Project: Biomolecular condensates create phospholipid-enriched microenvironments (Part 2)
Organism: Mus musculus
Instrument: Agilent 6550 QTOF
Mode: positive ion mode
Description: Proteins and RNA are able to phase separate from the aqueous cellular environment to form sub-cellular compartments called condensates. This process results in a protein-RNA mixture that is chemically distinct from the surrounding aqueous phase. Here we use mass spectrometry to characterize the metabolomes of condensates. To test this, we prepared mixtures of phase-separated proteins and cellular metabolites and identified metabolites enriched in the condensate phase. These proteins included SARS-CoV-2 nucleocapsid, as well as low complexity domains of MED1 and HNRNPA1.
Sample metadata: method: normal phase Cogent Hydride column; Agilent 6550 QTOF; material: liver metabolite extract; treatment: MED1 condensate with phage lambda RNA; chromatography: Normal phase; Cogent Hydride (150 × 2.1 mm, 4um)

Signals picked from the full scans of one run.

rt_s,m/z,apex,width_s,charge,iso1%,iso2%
72,384.3,2.6e4,43,-,-,-
72,399.3,2.4e4,10,1,39,-
72,199.1,2.2e4,42,-,-,-
72,304.2,2.2e4,37,-,-,-
72,425.4,2.1e4,42,-,-,-
72,337.3,1.7e4,42,-,-,-
72,426.4,1.6e4,15,-,-,-
72,141.1,1.6e4,42,-,-,-
72,320.2,1.5e4,39,-,-,-
72,258.2,1.5e4,43,-,-,-
72,239.1,1.4e4,41,-,-,-
72,142.1,1.2e4,40,-,-,-
72,125.1,1.2e4,8,-,-,-
72,292.2,1.2e4,22,-,-,-
72,288.2,1.2e4,45,-,-,-
72,188.1,1.1e4,32,-,-,-
72,127.1,9.8e3,35,-,-,-
72,107.1,9.7e3,35,-,-,-
72,211.2,9.6e3,10,-,-,-
72,321.3,9.2e3,36,-,-,-
72,296.3,8.4e3,17,-,-,-
72,157.1,8.2e3,35,-,-,-
73,230.2,3.1e4,39,-,-,-
73,339.3,3.0e4,16,-,-,-
73,397.4,2.9e4,41,1,36,-
73,267.2,2.8e4,42,-,-,-
73,251.2,2.6e4,26,-,-,-
73,411.4,2.5e4,43,1,36,-
73,298.3,2.4e4,5,-,-,-
73,345.1,2.4e4,13,-,-,-
73,213.1,2.1e4,41,-,-,-
73,428.4,1.9e4,18,-,-,-
73,412.4,1.8e4,43,-,-,-
73,314.2,1.8e4,41,-,-,-
73,372.2,1.7e4,43,-,-,-
73,139.1,1.6e4,34,-,-,-
73,312.3,1.4e4,43,-,-,-
73,409.4,1.4e4,43,-,-,-
73,383.0,1.3e4,12,-,-,-
73,151.1,1.3e4,9,-,-,-
73,290.2,1.2e4,42,-,-,-
73,390.3,1.2e4,40,-,-,-
73,306.2,1.1e4,26,-,-,-
73,177.1,1.0e4,9,-,-,-
73,418.3,1.0e4,4,-,-,-
73,451.5,9.5e3,6,-,-,-
73,114.1,9.2e3,6,-,-,-
73,319.2,9.0e3,12,-,-,-
73,161.1,8.9e3,9,-,-,-
73,207.2,8.7e3,11,-,-,-
73,226.2,8.6e3,8,-,-,-
73,149.1,8.5e3,23,-,-,-
73,537.5,7.5e3,9,-,-,-
74,500.3,3.4e4,8,1,34,-
74,316.1,1.9e4,15,-,-,-
74,517.3,1.7e4,7,-,-,-
74,816.4,1.5e4,6,-,-,-
74,223.1,1.4e4,43,-,-,-
74,209.1,1.4e4,41,-,-,-
74,538.3,1.4e4,5,-,-,-
74,482.5,1.2e4,11,-,-,-
74,845.3,1.2e4,4,-,-,-
74,193.2,9.9e3,27,-,-,-
76,930.4,3.0e4,10,-,-,-
76,700.6,2.8e4,7,1,44,-
76,853.4,2.4e4,4,1,61,-
76,672.5,1.9e4,8,-,-,-
76,739.4,1.7e4,4,-,-,-
76,711.3,1.5e4,5,-,-,-
76,773.6,1.2e4,5,-,-,-
77,658.5,1.9e4,8,-,-,-
77,219.2,1.7e4,8,-,-,-
77,102.0,1.2e4,17,-,-,-
77,1201.4,9.9e3,4,1,63,-
78,31.6,2.6e4,4,-,-,-
78,31.4,2.5e4,4,-,-,-
78,1347.1,2.1e4,5,-,-,-
78,630.5,6.8e3,4,-,-,-
79,586.4,2.3e4,6,1,41,-
79,607.4,1.5e4,5,-,-,-
79,572.5,1.1e4,6,-,-,-
80,638.3,2.6e4,7,-,-,-
80,419.3,2.4e4,6,-,-,-
80,1152.4,2.2e4,9,1,59,-
80,569.4,1.6e4,4,-,-,-
80,604.5,1.3e4,4,-,-,-
80,447.3,9.7e3,4,-,-,-
80,569.4,8.9e3,5,-,-,-
81,171.1,3.1e4,5,-,-,-
81,279.2,2.8e4,4,-,-,-
81,923.3,2.6e4,9,1,56,-
81,584.5,1.9e4,8,-,-,-
81,931.4,1.7e4,8,-,-,-
81,610.5,1.7e4,8,-,-,-
81,443.3,1.5e4,4,-,-,-
81,598.5,1.5e4,7,-,-,-
81,583.4,1.4e4,4,1,43,-
81,363.3,1.4e4,4,-,-,-
81,582.5,1.4e4,8,-,-,-
81,695.4,1.4e4,5,-,-,-
